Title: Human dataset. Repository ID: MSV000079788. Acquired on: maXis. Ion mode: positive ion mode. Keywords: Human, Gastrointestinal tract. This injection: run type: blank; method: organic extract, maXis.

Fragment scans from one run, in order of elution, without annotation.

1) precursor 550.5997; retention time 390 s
strong (>30%): 550.599
medium (5-30%): 298.328 302.130 336.182 381.135 498.604 498.928 509.556 547.354 548.359
weak (<5%): 133.079 146.088 173.127 174.133 176.964 177.104 184.975 186.888 189.003 199.021 214.980 220.937 221.964 229.107 238.035 298.130 301.123 319.075 357.189 382.132 389.824 463.702 473.314 474.002 474.928 492.017

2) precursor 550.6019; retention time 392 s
strong (>30%): 550.604
medium (5-30%): 298.334 381.138 547.359 548.354
weak (<5%): 136.049 149.127 168.932 177.160 184.017 188.007 193.092 209.948 241.193 250.099 271.116 281.941 285.090 292.822 315.151 325.101 335.105 347.050 349.075 352.149 363.122 366.151 381.202 382.139 431.099 433.244 473.675 513.226 546.332 548.453 548.657

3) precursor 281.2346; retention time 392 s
strong (>30%): 149.016
medium (5-30%): 94.071 107.081 109.096 115.055 121.020 123.077 129.974 132.097 137.962 139.012 139.110 148.872 150.023 161.991 162.127 163.144 165.082 165.120 169.983 173.856 185.855 187.880 188.873 190.864 192.170 192.877 200.860 201.860 205.009 208.982 214.171 217.867 223.201 229.858 235.098

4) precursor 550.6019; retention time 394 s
strong (>30%): 550.602
medium (5-30%): 298.330 381.139 547.355 548.354
weak (<5%): 65.900 132.960 149.125 174.055 188.002 201.010 207.959 217.032 250.993 255.929 270.851 299.332 311.930 322.023 323.744 337.953 357.150 359.144 362.024 380.136 397.136 415.769 417.226 419.820 435.809 485.090 489.020 493.254 506.336 547.257 548.117

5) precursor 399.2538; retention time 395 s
strong (>30%): 399.256
medium (5-30%): 48.954 97.963 115.958 117.955 118.965 129.995 132.978 154.977 159.970 167.029 169.090 173.003 176.980 180.991 188.969 195.028 204.018 213.043 216.032 225.214 231.058 233.069 240.071 246.985 270.934 284.035 289.894 296.046 296.963 308.863 311.283 311.936 316.969 329.977 393.966

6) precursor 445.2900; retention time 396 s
strong (>30%): 445.294
medium (5-30%): 102.088 115.974 134.978 144.051 154.056 170.985 180.030 182.946 201.112 204.092 206.921 210.981 232.006 249.302 264.792 266.960 277.100 278.200 279.082 293.087 295.912 304.141 307.806 309.954 315.176 317.039 320.769 337.165 378.161 390.149 403.113 404.284 415.714 436.719 443.315

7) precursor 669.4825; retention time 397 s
strong (>30%): 311.275 339.207 507.383 621.989 669.479
medium (5-30%): 47.054 103.030 178.987 195.993 196.975 208.780 249.979 260.284 265.056 284.251 312.274 313.282 340.213 354.737 393.289 415.207 463.239 478.968 507.488 509.381 583.379 601.440 622.990 624.013 651.459 654.465 655.448 666.402 666.601 667.362 667.605

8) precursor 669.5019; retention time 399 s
strong (>30%): 311.285 339.217 507.400 622.006 667.386 669.503
medium (5-30%): 144.142 163.146 164.980 166.990 184.884 194.985 199.015 213.167 214.003 265.248 312.288 339.275 340.218 343.213 371.214 372.962 386.230 507.465 507.508 508.398 513.219 545.405 600.367 651.489 652.485 653.482 666.422 666.620 667.554 667.621

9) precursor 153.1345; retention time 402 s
strong (>30%): 153.135
medium (5-30%): 95.082 110.081 111.089 121.075 124.086 125.107 151.100

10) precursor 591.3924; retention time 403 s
strong (>30%): 425.171 591.396
medium (5-30%): 115.075 120.933 132.991 138.075 165.978 167.033 170.010 213.093 214.125 216.926 219.169 221.127 232.132 247.159 269.245 283.121 320.321 325.164 327.192 380.287 399.217 423.153 424.150 426.180 430.141 432.986 463.309 476.538 499.313 519.785 541.303 547.346 588.541 589.483

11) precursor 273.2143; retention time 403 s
strong (>30%): 201.154 258.189 273.214
medium (5-30%): 93.066 97.064 105.992 107.086 116.982 124.085 131.087 131.932 133.097 135.080 137.090 143.084 144.094 148.121 149.091 149.134 159.115 163.107 171.118 173.087 189.084 189.106 198.961 203.140 215.137 215.168 225.158 230.133 245.224 255.205 259.195 271.207 271.272

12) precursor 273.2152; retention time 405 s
strong (>30%): 273.217
medium (5-30%): 97.066 105.072 107.081 111.077 121.062 122.070 123.078 123.116 129.073 133.098 135.115 145.098 147.119 148.084 149.094 157.101 159.115 161.093 172.085 172.114 173.098 174.099 184.124 191.171 199.145 201.162 203.146 215.135 220.008 230.131 234.096 243.212 245.185 255.210 258.190

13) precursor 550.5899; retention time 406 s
strong (>30%): 550.590
medium (5-30%): 298.326
weak (<5%): 122.097 139.102 141.079 146.905 153.125 162.802 181.040 181.967 183.057 183.170 185.128 201.104 219.152 246.024 281.861 283.248 292.016 296.314 299.329 319.154 321.941 359.230 381.128 381.196 382.135 389.083 399.039 415.185 447.428 493.967 543.021 543.183 547.342 548.346

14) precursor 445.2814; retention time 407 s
strong (>30%): 445.282
medium (5-30%): 124.064 138.082 152.109 153.091 167.042 172.105 173.116 176.115 203.082 207.156 209.167 215.183 218.996 246.089 247.047 259.104 277.086 285.806 293.082 307.236 321.901 336.274 369.826 373.047 375.751 382.715 402.212 403.067 442.326 442.380 443.198 443.269 443.321 443.368
weak (<5%): 200.885

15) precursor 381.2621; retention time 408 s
strong (>30%): 101.065 123.109 194.073 214.238 301.152 321.224 322.812 349.275 366.271 379.226 381.257
medium (5-30%): 107.040 153.068 165.074 170.177 172.992 184.146 184.872 212.232 214.075 222.138 231.103 233.126 242.254 257.019 257.064 259.137 261.073 264.055 284.146 310.023 323.108 325.205 331.179 340.216 343.084

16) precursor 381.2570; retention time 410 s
strong (>30%): 100.944 111.033 116.964 121.091 135.106 139.029 149.115 153.014 186.202 199.005 203.083 204.969 214.231 215.248 221.170 229.073 230.924 230.990 231.190 233.076 235.053 239.071 242.253 253.101 254.257 257.207 296.290 303.281 319.100 319.227 339.170 341.325 342.045 347.007 379.321 379.391

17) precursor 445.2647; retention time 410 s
strong (>30%): 445.265
medium (5-30%): 106.014 149.013 150.956 160.099 167.978 181.079 212.087 219.200 226.227 230.909 245.089 265.218 277.080 277.265 285.201 292.063 293.072 294.078 320.297 329.205 333.112 356.172 360.340 382.829 406.195 425.762 443.247 443.348
weak (<5%): 168.158 214.118 290.079 314.116 342.269 348.070 443.209

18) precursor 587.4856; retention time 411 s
strong (>30%): 587.485
medium (5-30%): 95.084 127.138 133.074 151.063 157.063 158.947 160.064 174.993 177.098 197.056 199.186 215.117 253.086 257.181 271.143 275.045 275.899 301.062 309.242 311.220 311.960 314.983 328.175 351.218 385.142 391.987 417.217 450.216 452.306 481.329 486.252 541.432 557.954 584.532 585.293

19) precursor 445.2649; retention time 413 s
strong (>30%): 445.265
medium (5-30%): 121.089 277.043 277.082 293.068 333.762 365.798 443.262 443.279
weak (<5%): 91.046 105.061 110.933 133.053 136.963 147.099 149.009 169.085 176.973 178.783 182.073 183.958 188.051 193.136 233.128 256.080 275.728 294.078 303.187 313.046 315.803 333.080 346.167 381.291 403.232 428.321 431.375

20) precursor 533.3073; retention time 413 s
strong (>30%): 533.308
medium (5-30%): 148.061 172.997 199.996 200.923 284.785 289.169 291.201 365.125 381.110 475.266 531.294
weak (<5%): 54.051 124.024 147.098 166.082 179.102 184.959 212.945 233.146 245.135 254.222 268.058 270.933 283.241 298.951 307.232 342.280 359.251 362.150 377.103 383.117 456.339 485.346 513.231 531.635

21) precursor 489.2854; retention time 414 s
strong (>30%): 489.286
medium (5-30%): 128.126 145.890 165.077 179.081 187.036 203.041 255.323 321.096 323.990 327.049 327.188 337.101 419.083 434.348 460.864 487.271 487.347
weak (<5%): 135.106 135.955 150.958 171.122 180.120 236.913 242.963 256.274 258.880 287.111 315.213 360.790 385.135 387.299 453.228 474.317 483.019 484.230

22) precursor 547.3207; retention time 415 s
strong (>30%): 298.312 381.113 547.323
medium (5-30%): 131.056 149.115 181.043 190.887 204.846 209.092 249.845 253.199 272.095 278.175 291.977 296.295 299.317 305.016 309.920 331.136 331.803 345.168 370.928 382.117 392.967 418.671 419.659 434.811 467.182 476.166 482.161 484.854 498.521 534.308 544.329 545.236 545.313

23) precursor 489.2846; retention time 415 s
strong (>30%): 489.283
medium (5-30%): 97.960 155.130 321.097 337.091 487.263
weak (<5%): 97.094 142.059 162.892 184.872 184.929 186.066 203.054 209.092 214.973 247.960 250.087 316.095 319.099 321.066 322.102 323.083 347.862 351.214 373.912 378.121 426.171 430.058 431.345 434.288 435.209 445.235 445.990 453.218 486.238 487.404

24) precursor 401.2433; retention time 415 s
strong (>30%): 401.243
medium (5-30%): 95.049 96.083 102.906 104.981 115.027 115.954 119.947 126.955 132.084 138.937 159.955 168.932 185.056 203.120 220.142 221.134 231.058 233.061 246.167 247.897 249.049 272.121 286.942 306.044 310.151 311.261 314.916 317.943 329.944 331.940 357.117 375.937 389.413 399.194 399.230

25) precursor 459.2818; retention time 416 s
strong (>30%): 293.073 459.282
weak (<5%): 133.090 138.117 156.059 161.032 203.144 243.099 247.856 249.021 255.099 277.048 280.067 291.051 293.109 294.081 294.113 296.104 305.088 320.263 321.214 329.225 336.164 336.219 337.116 353.979 378.132 399.232 401.245 422.216 436.171 443.239 447.002 456.376 457.204 457.294

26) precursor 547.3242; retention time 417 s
strong (>30%): 381.116 547.325
medium (5-30%): 158.950 298.317 375.154 382.119 544.377
weak (<5%): 103.018 123.110 151.132 161.118 170.069 185.875 189.152 211.035 231.155 235.118 253.125 297.967 299.328 306.228 327.137 342.286 372.237 380.051 393.191 395.148 476.261 493.775 495.211 503.165 513.432 545.293 545.408

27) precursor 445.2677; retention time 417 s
strong (>30%): 445.266
medium (5-30%): 107.958 162.891 170.975 202.066 217.073 217.134 277.082 293.072 295.683 443.212 443.251
weak (<5%): 106.060 146.985 148.057 149.006 181.123 184.963 188.969 257.103 261.228 264.815 278.081 279.216 283.234 307.962 328.252 329.074 347.139 354.248 367.269 374.353 425.207 428.233 429.402 443.294

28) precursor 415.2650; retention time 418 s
strong (>30%): 249.053 415.265
medium (5-30%): 248.052
weak (<5%): 102.958 121.093 123.107 147.102 155.131 164.103 170.172 173.078 185.977 188.995 189.102 196.033 201.873 205.177 219.168 226.120 231.057 233.043 241.049 247.042 250.052 254.153 256.074 273.163 311.751 313.389 330.196 357.206 371.149 372.295 390.366 413.249 413.281

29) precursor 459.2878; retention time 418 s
strong (>30%): 293.076 459.286
weak (<5%): 127.080 137.911 142.048 149.124 156.033 162.077 166.032 172.117 190.016 199.076 236.051 241.049 243.096 254.121 257.121 267.032 291.086 292.060 294.078 308.817 310.142 318.210 322.115 328.774 343.124 343.183 355.232 367.352 382.885 456.074 456.294 457.111 457.271 457.304

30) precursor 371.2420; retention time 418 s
strong (>30%): 371.242
medium (5-30%): 112.979 118.959 119.074 123.103 129.041 130.999 141.969 145.091 145.981 156.123 184.981 196.152 198.034 205.034 206.038 217.119 224.062 224.187 225.090 266.006 268.235 271.176 283.212 324.181 327.201 328.104 356.091 368.360 369.141 369.240 369.355 369.393
weak (<5%): 190.973 283.242 326.188

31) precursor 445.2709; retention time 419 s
strong (>30%): 445.273
medium (5-30%): 97.958 121.091 128.130 134.059 140.060 144.909 152.945 158.997 160.076 164.916 187.994 277.082 278.080 279.105 293.076 306.700 313.159 324.951 325.990 329.221 338.102 344.151 345.174 346.265 351.239 369.210 383.298 402.033 407.235 435.204 440.061 440.723 442.361 443.179 443.254

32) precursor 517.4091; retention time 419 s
strong (>30%): 337.098 517.408
medium (5-30%): 117.132 131.076 155.066 164.974 177.104 178.990 194.982 195.980 210.970 213.159 215.976 229.985 231.111 238.129 274.152 283.090 294.910 309.245 310.218 311.091 352.166 373.215 381.283 418.010 439.251 452.075 454.072 472.182 480.939 481.327 504.212 514.765 515.265 515.388

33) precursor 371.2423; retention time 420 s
strong (>30%): 371.242
medium (5-30%): 101.049 111.108 129.045 131.076 132.068 143.963 161.116 162.890 163.149 173.010 186.962 187.013 196.154 222.161 225.161 225.838 254.222 271.100 289.115 292.869 293.069 315.167 322.289 324.294 324.323 326.312 327.197 328.124 343.053 347.230 354.187 356.187 356.217 369.190 369.404

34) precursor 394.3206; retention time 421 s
strong (>30%): 394.320
medium (5-30%): 134.087 322.234
weak (<5%): 103.901 116.968 132.847 133.065 135.092 142.992 156.967 158.996 159.111 167.025 180.036 184.879 184.976 185.879 192.023 209.067 211.118 213.145 234.128 235.883 250.145 254.864 271.154 299.122 313.143 313.203 323.240 324.242 334.142 345.693 349.265 349.414 367.869

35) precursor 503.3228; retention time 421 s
strong (>30%): 337.107 503.322
medium (5-30%): 149.139 152.993 416.139
weak (<5%): 128.941 137.001 142.020 156.057 184.883 185.876 195.110 209.962 215.061 215.166 243.103 276.211 304.016 304.100 304.155 308.944 316.052 319.090 323.227 331.148 339.121 354.747 366.246 370.144 375.206 422.705 423.141 458.309 463.246 465.297 468.187

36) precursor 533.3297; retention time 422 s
strong (>30%): 533.331
medium (5-30%): 120.982 123.115 133.977 135.072 135.111 137.122 147.034 181.121 183.149 184.875 188.018 191.028 194.952 207.025 244.879 251.111 282.260 282.283 326.940 346.992 349.213 361.197 381.129 382.131 402.163 406.288 413.063 431.306 487.399 495.270 505.267 531.227 531.327 531.360 531.435

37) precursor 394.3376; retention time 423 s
strong (>30%): 394.338
medium (5-30%): 134.094
weak (<5%): 96.954 116.981 120.080 121.099 126.124 135.097 144.018 149.020 152.992 154.036 154.971 166.096 170.992 173.003 174.987 177.008 181.059 184.982 185.011 196.018 198.036 200.987 215.054 234.829 257.103 260.112 264.131 281.167 309.145 315.156 322.242 323.248 324.259 336.081

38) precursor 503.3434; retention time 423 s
strong (>30%): 503.342
medium (5-30%): 190.904 337.121
weak (<5%): 121.014 133.096 146.907 149.130 157.001 170.923 173.011 174.852 192.070 224.991 228.082 231.015 252.869 255.049 282.879 283.197 287.155 317.696 333.194 341.757 364.305 381.167 404.787 409.299 415.163 441.313 443.236 457.367 461.184 462.341 499.163 500.349 501.382

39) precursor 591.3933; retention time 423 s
strong (>30%): 425.169 591.394
medium (5-30%): 132.986 141.059 162.914 164.065 174.087 177.109 180.156 199.024 202.953 208.108 247.155 296.267 300.807 305.163 316.157 330.203 339.153 344.253 352.329 389.882 391.225 397.276 423.149 425.256 426.180 433.746 480.815 486.805 499.318 526.274 531.293 588.440 588.647 589.506

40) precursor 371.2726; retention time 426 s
strong (>30%): 371.272
medium (5-30%): 70.091 96.063 100.975 101.058 111.046 113.962 131.921 137.132 150.094 161.971 164.985 173.136 173.951 173.987 189.054 201.000 203.040 205.051 206.968 226.990 232.104 253.106 268.254 280.960 284.265 284.296 307.972 312.225 324.320 325.260 327.344 348.920 353.274 368.418 369.424
